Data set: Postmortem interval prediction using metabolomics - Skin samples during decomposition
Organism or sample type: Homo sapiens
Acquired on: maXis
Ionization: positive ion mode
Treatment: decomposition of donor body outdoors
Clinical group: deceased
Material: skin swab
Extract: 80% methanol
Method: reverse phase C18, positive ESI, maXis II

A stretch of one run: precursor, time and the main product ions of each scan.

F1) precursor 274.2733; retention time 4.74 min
mz:94.9668 ab:494 | mz:115.0293 ab:679 | mz:126.1285 ab:395 | mz:159.0963 ab:333 | mz:189.0939 ab:1000 | mz:213.9863 ab:630 | mz:217.0674 ab:408 | mz:221.1572 ab:642 | mz:246.0812 ab:926 | mz:256.2758 ab:444 | mz:257.2625 ab:272 | mz:259.9583 ab:778 | mz:271.7159 ab:543

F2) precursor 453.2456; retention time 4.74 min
mz:165.1202 ab:42 | mz:187.1154 ab:39 | mz:227.0965 ab:50 | mz:227.1342 ab:49 | mz:228.1355 ab:31 | mz:241.1036 ab:40 | mz:245.1387 ab:32 | mz:249.1037 ab:31 | mz:251.1267 ab:48 | mz:434.2071 ab:32 | mz:435.3344 ab:33 | mz:451.2132 ab:86 | mz:451.2736 ab:124 | mz:453.2461 ab:1000

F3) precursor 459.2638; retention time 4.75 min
mz:139.1174 ab:282 | mz:151.1115 ab:338 | mz:206.1259 ab:273 | mz:253.1480 ab:1000 | mz:293.0994 ab:291 | mz:416.1953 ab:291 | mz:424.2130 ab:316 | mz:441.2295 ab:581 | mz:442.2461 ab:470 | mz:444.2680 ab:359 | mz:456.2491 ab:316 | mz:457.1953 ab:376 | mz:457.2437 ab:461 | mz:457.3228 ab:385

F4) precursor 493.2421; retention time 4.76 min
mz:111.0504 ab:47 | mz:180.1171 ab:35 | mz:209.1245 ab:39 | mz:227.1302 ab:38 | mz:231.1098 ab:63 | mz:247.1677 ab:36 | mz:270.1700 ab:37 | mz:273.0807 ab:35 | mz:281.1383 ab:51 | mz:326.1313 ab:41 | mz:337.1103 ab:45 | mz:491.2571 ab:79 | mz:491.2948 ab:115 | mz:493.2447 ab:1000

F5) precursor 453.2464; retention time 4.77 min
mz:137.0947 ab:78 | mz:149.1048 ab:81 | mz:227.1120 ab:73 | mz:233.0807 ab:61 | mz:235.1047 ab:65 | mz:241.1412 ab:60 | mz:278.1794 ab:70 | mz:281.1824 ab:62 | mz:289.1155 ab:63 | mz:338.2514 ab:73 | mz:435.2723 ab:76 | mz:451.2302 ab:185 | mz:451.2690 ab:206 | mz:453.2443 ab:1000

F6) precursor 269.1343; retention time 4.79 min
mz:95.0877 ab:482 | mz:109.1069 ab:360 | mz:111.0519 ab:354 | mz:144.9649 ab:274 | mz:155.1031 ab:396 | mz:157.0838 ab:347 | mz:183.1075 ab:652 | mz:233.0895 ab:280 | mz:251.1675 ab:488 | mz:251.1993 ab:286 | mz:251.2487 ab:305 | mz:252.2123 ab:286 | mz:256.0698 ab:329 | mz:267.1506 ab:1000

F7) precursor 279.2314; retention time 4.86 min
mz:81.0763 ab:606 | mz:93.0727 ab:583 | mz:107.0848 ab:864 | mz:109.0978 ab:1000 | mz:113.0903 ab:637 | mz:123.1163 ab:651 | mz:132.9550 ab:507 | mz:149.1324 ab:553 | mz:177.1285 ab:507 | mz:261.1876 ab:780 | mz:261.2375 ab:651 | mz:263.2466 ab:682 | mz:267.1136 ab:492 | mz:277.2050 ab:629

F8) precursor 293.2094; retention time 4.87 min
mz:107.0656 ab:192 | mz:133.1006 ab:186 | mz:147.1171 ab:402 | mz:167.0642 ab:182 | mz:175.1207 ab:285 | mz:177.1696 ab:306 | mz:189.1109 ab:199 | mz:203.1800 ab:196 | mz:229.1652 ab:234 | mz:233.1090 ab:192 | mz:249.2142 ab:247 | mz:274.2051 ab:282 | mz:275.1985 ab:1000 | mz:277.2110 ab:251

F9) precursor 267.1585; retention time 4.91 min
mz:98.0342 ab:532 | mz:115.0035 ab:422 | mz:127.0955 ab:394 | mz:163.0719 ab:486 | mz:205.1838 ab:394 | mz:213.1604 ab:349 | mz:215.1390 ab:450 | mz:231.1984 ab:174 | mz:248.1375 ab:532 | mz:251.1097 ab:349 | mz:251.1847 ab:1000 | mz:251.2082 ab:762

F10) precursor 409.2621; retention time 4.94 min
mz:124.0781 ab:117 | mz:133.0925 ab:106 | mz:139.0849 ab:111 | mz:191.1179 ab:132 | mz:201.1018 ab:102 | mz:247.1248 ab:111 | mz:270.1575 ab:129 | mz:295.2285 ab:106 | mz:335.1944 ab:112 | mz:339.2057 ab:107 | mz:393.2663 ab:117 | mz:407.1925 ab:155 | mz:407.2472 ab:234 | mz:409.2610 ab:1000

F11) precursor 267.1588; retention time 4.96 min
mz:99.0412 ab:639 | mz:113.0939 ab:832 | mz:119.0757 ab:674 | mz:123.1194 ab:602 | mz:135.0833 ab:446 | mz:167.0775 ab:1000 | mz:171.0683 ab:674 | mz:213.0443 ab:482 | mz:220.1683 ab:482 | mz:226.1207 ab:651 | mz:238.2083 ab:832 | mz:249.1464 ab:518 | mz:251.1888 ab:867 | mz:265.1086 ab:602

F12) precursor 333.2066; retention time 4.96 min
mz:125.0967 ab:117 | mz:149.0624 ab:1000 | mz:150.0619 ab:269 | mz:189.1056 ab:109 | mz:197.0853 ab:115 | mz:215.1294 ab:109 | mz:229.0900 ab:135 | mz:279.2382 ab:431 | mz:280.2308 ab:135 | mz:297.2529 ab:171 | mz:313.2836 ab:102 | mz:331.1338 ab:120 | mz:331.1587 ab:157 | mz:331.1926 ab:138

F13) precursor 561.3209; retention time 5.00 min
mz:180.0884 ab:248 | mz:227.1359 ab:251 | mz:251.1202 ab:428 | mz:337.1064 ab:646 | mz:356.2094 ab:273 | mz:373.2262 ab:351 | mz:385.2033 ab:293 | mz:475.2887 ab:264 | mz:525.3096 ab:244 | mz:543.2574 ab:225 | mz:545.3260 ab:293 | mz:559.2883 ab:720 | mz:559.3198 ab:952 | mz:561.3195 ab:1000

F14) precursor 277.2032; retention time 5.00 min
mz:109.1099 ab:675 | mz:119.0876 ab:733 | mz:137.1300 ab:581 | mz:139.0788 ab:500 | mz:147.1102 ab:477 | mz:190.1142 ab:953 | mz:195.1333 ab:581 | mz:204.0920 ab:570 | mz:215.0316 ab:465 | mz:221.1307 ab:977 | mz:233.2321 ab:686 | mz:243.1897 ab:814 | mz:259.2086 ab:558 | mz:261.2055 ab:1000

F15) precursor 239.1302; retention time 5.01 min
mz:96.0891 ab:115 | mz:99.0787 ab:75 | mz:117.0959 ab:138 | mz:119.0905 ab:85 | mz:123.0491 ab:154 | mz:152.1119 ab:80 | mz:153.1209 ab:115 | mz:153.1404 ab:68 | mz:160.1213 ab:55 | mz:163.0729 ab:1000 | mz:164.0720 ab:125 | mz:170.1962 ab:31 | mz:187.1518 ab:63 | mz:231.0827 ab:62

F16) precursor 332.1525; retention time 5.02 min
mz:91.0503 ab:167 | mz:95.0855 ab:186 | mz:126.1062 ab:169 | mz:136.1202 ab:155 | mz:143.0545 ab:231 | mz:149.0620 ab:1000 | mz:169.0772 ab:167 | mz:173.1223 ab:236 | mz:189.1172 ab:341 | mz:198.1606 ab:153 | mz:199.1414 ab:157 | mz:277.2119 ab:203 | mz:279.2502 ab:179 | mz:295.2304 ab:394

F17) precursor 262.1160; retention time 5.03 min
mz:121.1025 ab:147 | mz:130.8409 ab:91 | mz:141.0439 ab:129 | mz:151.0899 ab:100 | mz:157.1007 ab:110 | mz:205.1670 ab:131 | mz:207.1464 ab:86 | mz:210.1198 ab:131 | mz:217.0757 ab:72 | mz:227.2190 ab:79 | mz:245.1861 ab:133 | mz:247.0757 ab:82 | mz:247.1118 ab:133 | mz:262.1121 ab:1000

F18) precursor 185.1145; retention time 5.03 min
mz:147.9680 ab:69 | mz:162.0120 ab:70 | mz:167.0609 ab:60 | mz:170.0643 ab:65 | mz:179.9884 ab:53 | mz:183.2223 ab:22 | mz:185.1149 ab:1000

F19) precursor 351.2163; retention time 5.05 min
mz:143.1067 ab:54 | mz:183.1075 ab:66 | mz:209.1557 ab:78 | mz:212.0889 ab:64 | mz:222.0539 ab:64 | mz:229.1953 ab:72 | mz:230.1467 ab:84 | mz:247.1787 ab:56 | mz:277.2004 ab:56 | mz:291.1929 ab:117 | mz:315.1969 ab:68 | mz:335.2221 ab:54 | mz:349.1940 ab:131 | mz:351.2112 ab:1000

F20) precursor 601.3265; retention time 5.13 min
mz:227.1283 ab:161 | mz:261.1190 ab:160 | mz:365.1303 ab:935 | mz:366.1204 ab:163 | mz:397.2223 ab:288 | mz:413.2105 ab:302 | mz:415.2386 ab:174 | mz:443.2351 ab:150 | mz:583.2810 ab:324 | mz:583.3171 ab:616 | mz:584.3190 ab:272 | mz:598.2603 ab:198 | mz:598.3269 ab:1000 | mz:599.3481 ab:423

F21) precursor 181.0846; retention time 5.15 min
mz:88.9374 ab:672 | mz:97.1038 ab:629 | mz:113.9602 ab:1000 | mz:123.0321 ab:686 | mz:130.0605 ab:257 | mz:140.9400 ab:729 | mz:163.0986 ab:714 | mz:163.1270 ab:771 | mz:165.1294 ab:643

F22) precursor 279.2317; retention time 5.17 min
mz:95.0875 ab:1000 | mz:97.0676 ab:761 | mz:97.1056 ab:500 | mz:109.1047 ab:870 | mz:117.0702 ab:641 | mz:135.1165 ab:565 | mz:137.1358 ab:609 | mz:139.1373 ab:685 | mz:203.1397 ab:544 | mz:219.1764 ab:511 | mz:223.2012 ab:718 | mz:243.1899 ab:718 | mz:245.1626 ab:533 | mz:263.1641 ab:968

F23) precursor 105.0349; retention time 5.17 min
mz:105.0330 ab:1000 | mz:105.0722 ab:272

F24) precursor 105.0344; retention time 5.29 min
mz:105.0063 ab:215 | mz:105.0346 ab:1000 | mz:105.0740 ab:130 | mz:105.5228 ab:83

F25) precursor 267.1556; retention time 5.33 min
mz:95.0804 ab:70 | mz:113.0929 ab:67 | mz:153.1254 ab:58 | mz:160.0573 ab:77 | mz:171.1134 ab:84 | mz:182.0658 ab:112 | mz:191.1774 ab:144 | mz:231.1533 ab:80 | mz:246.1169 ab:87 | mz:249.0966 ab:54 | mz:249.1303 ab:89 | mz:265.1380 ab:57 | mz:265.1783 ab:67 | mz:267.1537 ab:1000

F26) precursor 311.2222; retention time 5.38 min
mz:117.0959 ab:363 | mz:155.1096 ab:343 | mz:177.1297 ab:392 | mz:179.1129 ab:294 | mz:179.1406 ab:384 | mz:249.1997 ab:641 | mz:249.2294 ab:1000 | mz:277.2098 ab:482 | mz:291.1953 ab:384 | mz:293.1356 ab:355 | mz:293.2210 ab:960 | mz:294.2158 ab:351 | mz:295.1897 ab:294 | mz:295.2249 ab:988

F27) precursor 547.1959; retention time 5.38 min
mz:111.0933 ab:35 | mz:213.1107 ab:29 | mz:233.0827 ab:183 | mz:245.1454 ab:29 | mz:335.2170 ab:50 | mz:337.0502 ab:137 | mz:337.1058 ab:1000 | mz:337.2028 ab:26 | mz:338.1045 ab:235 | mz:339.1116 ab:36 | mz:491.2006 ab:27 | mz:545.2067 ab:34 | mz:545.3259 ab:89 | mz:545.3546 ab:91

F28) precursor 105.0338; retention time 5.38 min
mz:104.9611 ab:115 | mz:105.0308 ab:1000 | mz:105.0630 ab:219

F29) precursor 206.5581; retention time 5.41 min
mz:105.0330 ab:1000 | mz:160.1123 ab:194 | mz:160.9820 ab:112 | mz:178.9873 ab:134

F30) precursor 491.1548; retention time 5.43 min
mz:105.0334 ab:139 | mz:149.0600 ab:184 | mz:150.0631 ab:43 | mz:160.9896 ab:56 | mz:178.9997 ab:29 | mz:215.0213 ab:30 | mz:267.0509 ab:39 | mz:285.0599 ab:56 | mz:334.0959 ab:1000 | mz:335.0995 ab:157 | mz:371.0817 ab:96 | mz:389.0896 ab:77 | mz:475.1075 ab:159 | mz:476.1129 ab:66

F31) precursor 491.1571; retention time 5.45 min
mz:105.0333 ab:329 | mz:149.0579 ab:307 | mz:267.0564 ab:204 | mz:285.0652 ab:104 | mz:334.0970 ab:1000 | mz:335.1017 ab:74 | mz:335.1679 ab:111 | mz:335.6792 ab:68 | mz:355.2293 ab:90 | mz:371.0771 ab:165 | mz:389.0887 ab:186 | mz:475.1049 ab:281 | mz:489.2545 ab:85 | mz:489.2844 ab:101

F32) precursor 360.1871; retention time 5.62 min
mz:81.0638 ab:122 | mz:104.9955 ab:95 | mz:163.0762 ab:1000 | mz:164.0734 ab:141 | mz:189.1419 ab:111 | mz:193.0967 ab:95 | mz:233.0864 ab:80 | mz:276.1717 ab:92 | mz:319.1914 ab:82 | mz:325.2184 ab:92 | mz:342.2458 ab:99 | mz:343.2075 ab:123 | mz:358.1651 ab:184 | mz:360.1862 ab:101

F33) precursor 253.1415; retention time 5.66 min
mz:123.1078 ab:56 | mz:123.1193 ab:67 | mz:149.1238 ab:58 | mz:163.1191 ab:52 | mz:163.1418 ab:61 | mz:167.1446 ab:71 | mz:171.1787 ab:59 | mz:208.1800 ab:52 | mz:219.2152 ab:232 | mz:235.1649 ab:68 | mz:235.2047 ab:158 | mz:237.2250 ab:429 | mz:249.0873 ab:83 | mz:253.1400 ab:1000

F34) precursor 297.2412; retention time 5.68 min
mz:82.0524 ab:183 | mz:95.0874 ab:406 | mz:97.0660 ab:186 | mz:109.1002 ab:274 | mz:123.1237 ab:186 | mz:133.1015 ab:198 | mz:135.1098 ab:277 | mz:183.1192 ab:183 | mz:233.1638 ab:238 | mz:252.2308 ab:326 | mz:261.2166 ab:204 | mz:277.2156 ab:195 | mz:279.2385 ab:1000 | mz:295.2199 ab:857

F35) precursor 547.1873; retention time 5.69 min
mz:189.1140 ab:38 | mz:201.1228 ab:34 | mz:215.1125 ab:30 | mz:233.0801 ab:108 | mz:234.0882 ab:29 | mz:256.9813 ab:24 | mz:337.1033 ab:1000 | mz:337.2135 ab:33 | mz:337.2411 ab:51 | mz:338.0697 ab:61 | mz:338.1035 ab:186 | mz:339.1101 ab:29 | mz:365.1440 ab:32 | mz:545.3229 ab:118

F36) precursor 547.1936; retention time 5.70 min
mz:233.0765 ab:150 | mz:255.2227 ab:34 | mz:255.2358 ab:35 | mz:293.2200 ab:35 | mz:335.2267 ab:42 | mz:337.1040 ab:1000 | mz:337.2425 ab:38 | mz:338.0546 ab:34 | mz:338.1021 ab:174 | mz:339.0879 ab:47 | mz:544.3446 ab:36 | mz:545.2737 ab:47 | mz:545.3430 ab:170 | mz:547.2007 ab:31

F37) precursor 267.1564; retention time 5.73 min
mz:119.0914 ab:63 | mz:155.0872 ab:65 | mz:155.1143 ab:72 | mz:166.1173 ab:103 | mz:167.1441 ab:80 | mz:204.1409 ab:77 | mz:223.2004 ab:78 | mz:232.2109 ab:78 | mz:245.0299 ab:63 | mz:251.1261 ab:51 | mz:251.2027 ab:175 | mz:265.2115 ab:56 | mz:265.2545 ab:52 | mz:267.1559 ab:1000

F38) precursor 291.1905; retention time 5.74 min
mz:162.0623 ab:64 | mz:176.1148 ab:57 | mz:177.1277 ab:99 | mz:205.1232 ab:111 | mz:223.0600 ab:37 | mz:237.2262 ab:54 | mz:250.1310 ab:59 | mz:255.2040 ab:83 | mz:272.1795 ab:59 | mz:273.1529 ab:20 | mz:289.1568 ab:54 | mz:291.1934 ab:1000

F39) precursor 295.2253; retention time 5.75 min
mz:119.0470 ab:71 | mz:125.0680 ab:83 | mz:137.1177 ab:64 | mz:160.9739 ab:88 | mz:173.1428 ab:76 | mz:179.1473 ab:180 | mz:233.1990 ab:62 | mz:238.2319 ab:72 | mz:243.2143 ab:99 | mz:248.2090 ab:71 | mz:277.2182 ab:123 | mz:279.2409 ab:109 | mz:293.2068 ab:238 | mz:295.2223 ab:1000

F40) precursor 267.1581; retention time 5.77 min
mz:97.0969 ab:52 | mz:99.0383 ab:53 | mz:99.0734 ab:61 | mz:139.1486 ab:52 | mz:155.1104 ab:49 | mz:180.0694 ab:62 | mz:191.1063 ab:86 | mz:207.1949 ab:61 | mz:231.2099 ab:114 | mz:249.1518 ab:65 | mz:249.2351 ab:52 | mz:251.2013 ab:52 | mz:265.2390 ab:59 | mz:267.1594 ab:1000

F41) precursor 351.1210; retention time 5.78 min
mz:95.0840 ab:245 | mz:151.1658 ab:295 | mz:158.9924 ab:325 | mz:182.1216 ab:375 | mz:210.1221 ab:240 | mz:230.1355 ab:265 | mz:245.1268 ab:260 | mz:263.0231 ab:340 | mz:263.1676 ab:340 | mz:309.1521 ab:460 | mz:333.3150 ab:295 | mz:349.1557 ab:395 | mz:349.2008 ab:1000 | mz:349.2455 ab:405

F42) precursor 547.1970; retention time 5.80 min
mz:219.2177 ab:41 | mz:231.0831 ab:37 | mz:233.0795 ab:208 | mz:234.0837 ab:73 | mz:279.1590 ab:47 | mz:293.2112 ab:47 | mz:335.2198 ab:52 | mz:337.1041 ab:1000 | mz:338.0642 ab:47 | mz:338.1031 ab:244 | mz:527.3549 ab:38 | mz:544.3024 ab:45 | mz:545.2760 ab:72 | mz:545.3539 ab:161

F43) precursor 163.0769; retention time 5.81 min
mz:105.0196 ab:54 | mz:105.0387 ab:369 | mz:105.0684 ab:232 | mz:113.9646 ab:46 | mz:163.0781 ab:1000

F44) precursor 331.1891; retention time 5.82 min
mz:83.0826 ab:159 | mz:105.0388 ab:201 | mz:109.1006 ab:141 | mz:127.1096 ab:188 | mz:149.0574 ab:1000 | mz:150.0402 ab:141 | mz:151.0896 ab:199 | mz:183.2068 ab:183 | mz:217.0804 ab:170 | mz:263.2344 ab:199 | mz:278.2495 ab:141 | mz:289.1610 ab:334 | mz:295.2286 ab:141 | mz:329.3245 ab:141

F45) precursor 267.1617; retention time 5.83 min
mz:98.9766 ab:86 | mz:114.0693 ab:76 | mz:133.0810 ab:54 | mz:141.0945 ab:55 | mz:155.0497 ab:94 | mz:173.0959 ab:60 | mz:183.1280 ab:85 | mz:191.1723 ab:54 | mz:211.1093 ab:67 | mz:223.2009 ab:88 | mz:231.1990 ab:60 | mz:249.1289 ab:76 | mz:251.1971 ab:130 | mz:267.1597 ab:1000

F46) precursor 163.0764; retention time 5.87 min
mz:101.0671 ab:84 | mz:105.0364 ab:375 | mz:106.0331 ab:136 | mz:123.0498 ab:80 | mz:163.0734 ab:1000

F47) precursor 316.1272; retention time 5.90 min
mz:105.0312 ab:82 | mz:149.0609 ab:1000 | mz:150.0180 ab:23 | mz:150.0647 ab:148 | mz:161.1369 ab:29 | mz:183.0885 ab:23 | mz:184.1338 ab:29 | mz:189.0820 ab:41 | mz:189.1132 ab:51 | mz:243.2217 ab:21 | mz:251.2338 ab:38 | mz:279.2360 ab:81 | mz:280.2397 ab:31 | mz:297.2361 ab:38

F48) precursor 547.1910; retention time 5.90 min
mz:126.0563 ab:37 | mz:227.1309 ab:56 | mz:233.0804 ab:209 | mz:234.0812 ab:38 | mz:249.9195 ab:37 | mz:264.2101 ab:38 | mz:279.1974 ab:38 | mz:336.9909 ab:56 | mz:337.1046 ab:1000 | mz:337.2226 ab:49 | mz:338.1150 ab:203 | mz:339.1121 ab:68 | mz:545.3439 ab:125 | mz:545.3978 ab:48

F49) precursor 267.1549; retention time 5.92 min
mz:95.0841 ab:137 | mz:107.0860 ab:109 | mz:124.1201 ab:107 | mz:133.0931 ab:151 | mz:141.0907 ab:101 | mz:149.1358 ab:90 | mz:153.1181 ab:84 | mz:166.0933 ab:97 | mz:203.1770 ab:114 | mz:211.1837 ab:110 | mz:231.2093 ab:173 | mz:249.2167 ab:124 | mz:265.1105 ab:86 | mz:267.1555 ab:1000

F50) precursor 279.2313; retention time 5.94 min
mz:95.0847 ab:1000 | mz:97.1039 ab:538 | mz:109.0981 ab:462 | mz:111.1063 ab:279 | mz:123.1102 ab:299 | mz:133.0931 ab:506 | mz:163.1439 ab:307 | mz:167.1122 ab:275 | mz:173.1340 ab:773 | mz:177.1218 ab:347 | mz:243.2135 ab:406 | mz:261.2108 ab:343 | mz:263.2349 ab:390 | mz:277.1830 ab:331

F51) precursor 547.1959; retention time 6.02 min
mz:173.1393 ab:44 | mz:193.0873 ab:74 | mz:195.1465 ab:38 | mz:233.0804 ab:152 | mz:294.2188 ab:40 | mz:335.2045 ab:39 | mz:336.8950 ab:37 | mz:337.0095 ab:55 | mz:337.1062 ab:1000 | mz:338.1083 ab:282 | mz:388.2562 ab:47 | mz:388.2980 ab:45 | mz:407.2756 ab:38 | mz:545.3150 ab:126

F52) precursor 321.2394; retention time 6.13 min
mz:111.1127 ab:43 | mz:145.0940 ab:37 | mz:169.0818 ab:26 | mz:263.2184 ab:36 | mz:277.1795 ab:31 | mz:281.2563 ab:25 | mz:285.1276 ab:25 | mz:297.0702 ab:27 | mz:302.1516 ab:25 | mz:303.2243 ab:50 | mz:305.2158 ab:41 | mz:319.2004 ab:52 | mz:319.2254 ab:43 | mz:321.2371 ab:1000

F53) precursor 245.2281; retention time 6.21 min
mz:93.0741 ab:231 | mz:97.1026 ab:173 | mz:131.0749 ab:109 | mz:149.1381 ab:115 | mz:189.1708 ab:98 | mz:202.0187 ab:202 | mz:203.1747 ab:199 | mz:226.2053 ab:141 | mz:231.0020 ab:127 | mz:245.2258 ab:1000

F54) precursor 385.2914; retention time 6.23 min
mz:118.0912 ab:26 | mz:127.1129 ab:18 | mz:153.1456 ab:26 | mz:163.1526 ab:23 | mz:189.1079 ab:23 | mz:261.1052 ab:17 | mz:287.3052 ab:17 | mz:298.1592 ab:17 | mz:315.2615 ab:20 | mz:347.2541 ab:21 | mz:348.2410 ab:21 | mz:368.3233 ab:25 | mz:383.2758 ab:70 | mz:385.2921 ab:1000

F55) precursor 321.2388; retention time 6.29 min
mz:85.0455 ab:65 | mz:89.0618 ab:147 | mz:97.1044 ab:49 | mz:98.1178 ab:46 | mz:99.1208 ab:67 | mz:107.0759 ab:53 | mz:133.0865 ab:50 | mz:151.0684 ab:56 | mz:151.0909 ab:109 | mz:222.0368 ab:47 | mz:261.0952 ab:54 | mz:303.2348 ab:170 | mz:319.2207 ab:592 | mz:321.2386 ab:1000

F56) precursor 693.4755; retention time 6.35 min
mz:227.1348 ab:27 | mz:319.1983 ab:22 | mz:319.2274 ab:30 | mz:337.1165 ab:25 | mz:353.2633 ab:21 | mz:365.1462 ab:20 | mz:376.2074 ab:18 | mz:379.2688 ab:17 | mz:395.2715 ab:21 | mz:547.3135 ab:24 | mz:690.4054 ab:18 | mz:691.3685 ab:23 | mz:691.4342 ab:29 | mz:693.4745 ab:1000

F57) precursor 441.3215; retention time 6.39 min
mz:85.1004 ab:55 | mz:99.0799 ab:49 | mz:111.1138 ab:58 | mz:123.1247 ab:36 | mz:133.0869 ab:78 | mz:219.0911 ab:39 | mz:219.1668 ab:44 | mz:233.0861 ab:47 | mz:243.1439 ab:49 | mz:256.1332 ab:37 | mz:303.1866 ab:39 | mz:397.2734 ab:48 | mz:439.3324 ab:61 | mz:441.3225 ab:1000

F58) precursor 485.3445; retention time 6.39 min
mz:85.1005 ab:48 | mz:99.1139 ab:64 | mz:133.0806 ab:47 | mz:177.1147 ab:55 | mz:189.1149 ab:45 | mz:210.1111 ab:46 | mz:232.1280 ab:50 | mz:295.1991 ab:45 | mz:295.2286 ab:85 | mz:299.2567 ab:88 | mz:327.2206 ab:44 | mz:469.3603 ab:44 | mz:483.3650 ab:52 | mz:485.3434 ab:1000

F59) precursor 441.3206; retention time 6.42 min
mz:83.0820 ab:32 | mz:95.0608 ab:36 | mz:109.1063 ab:41 | mz:125.0566 ab:39 | mz:177.0808 ab:56 | mz:177.1121 ab:36 | mz:181.1022 ab:31 | mz:221.1387 ab:52 | mz:233.1094 ab:41 | mz:279.2432 ab:44 | mz:312.2036 ab:41 | mz:335.1931 ab:36 | mz:403.2915 ab:32 | mz:441.3185 ab:1000

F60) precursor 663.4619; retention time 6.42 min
mz:184.0745 ab:25 | mz:319.2049 ab:11 | mz:319.2324 ab:17 | mz:365.0348 ab:11 | mz:365.1380 ab:385 | mz:365.2779 ab:12 | mz:366.1418 ab:55 | mz:367.1455 ab:29 | mz:369.2584 ab:14 | mz:370.2458 ab:9 | mz:661.2573 ab:11 | mz:661.3813 ab:29 | mz:661.4532 ab:155 | mz:663.4652 ab:1000
